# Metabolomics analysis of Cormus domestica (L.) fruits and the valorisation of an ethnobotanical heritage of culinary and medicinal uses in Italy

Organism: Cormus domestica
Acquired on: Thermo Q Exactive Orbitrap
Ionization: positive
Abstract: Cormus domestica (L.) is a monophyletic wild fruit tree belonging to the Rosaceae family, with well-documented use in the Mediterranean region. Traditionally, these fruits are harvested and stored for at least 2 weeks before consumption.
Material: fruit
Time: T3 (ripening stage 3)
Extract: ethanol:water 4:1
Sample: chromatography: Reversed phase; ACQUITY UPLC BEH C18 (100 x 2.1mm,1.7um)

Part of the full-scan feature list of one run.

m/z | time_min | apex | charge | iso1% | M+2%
214.9171 | 0.40 | 1.4e7 | - | - | -
214.9883 | 0.40 | 1.1e7 | 1 | 22 | 27
200.9727 | 0.40 | 1.1e7 | - | - | -
148.0143 | 0.40 | 1.0e7 | 1 | 14 | 21
86.9926 | 0.41 | 1.1e8 | 1 | 13 | 16
128.0191 | 0.41 | 1.1e8 | 1 | 3 | 14
130.9650 | 0.41 | 9.1e7 | 1 | 2 | 1
132.9980 | 0.41 | 7.5e7 | 1 | 2 | 3
110.0085 | 0.41 | 4.9e7 | 1 | 3 | 15
114.9874 | 0.41 | 1.7e7 | 1 | 12 | 16
129.0198 | 0.41 | 1.5e7 | 1 | 7 | -
133.9988 | 0.41 | 9.6e6 | - | - | -
320.8659 | 0.43 | 2.1e7 | 1 | 14 | 36
236.9044 | 0.43 | 1.1e7 | 1 | 12 | 28
336.8433 | 0.43 | 1.2e7 | - | - | -
290.8471 | 0.44 | 2.4e8 | 1 | 3 | 28
206.8858 | 0.44 | 1.3e8 | 1 | 2 | 21
124.9225 | 0.44 | 4.4e7 | 1 | 1 | 5
274.8730 | 0.44 | 2.0e7 | 1 | 4 | 23
122.9243 | 0.44 | 3.1e8 | - | - | -
542.7308 | 0.44 | 4.3e7 | 1 | 7 | 49
458.7694 | 0.44 | 4.3e7 | 1 | 6 | 42
374.8082 | 0.44 | 2.5e7 | 1 | 4 | 38
104.1068 | 0.45 | 6.4e8 | 1 | 0 | -
105.1102 | 0.45 | 3.5e7 | 1 | 5 | -
212.8514 | 0.45 | 2.7e7 | - | - | -
174.8956 | 0.45 | 2.2e7 | - | - | -
302.9875 | 0.45 | 1.7e7 | - | - | -
221.0418 | 0.46 | 2.3e9 | 1 | 6 | 7
219.0263 | 0.46 | 2.1e9 | 1 | 7 | 8
279.0473 | 0.46 | 4.8e7 | 1 | 9 | -
85.0282 | 0.46 | 4.1e7 | - | - | -
249.0366 | 0.46 | 4.0e7 | 1 | 9 | 7
156.0418 | 0.46 | 2.4e7 | - | - | -
201.0157 | 0.46 | 2.2e7 | 1 | 7 | 5
381.0789 | 0.46 | 2.1e8 | 1 | 13 | 4
383.0945 | 0.46 | 9.8e7 | 1 | 13 | 5
134.0445 | 0.46 | 3.5e7 | 1 | 7 | -
543.1313 | 0.46 | 2.4e7 | 1 | 22 | -
97.0282 | 0.47 | 8.8e7 | - | - | -
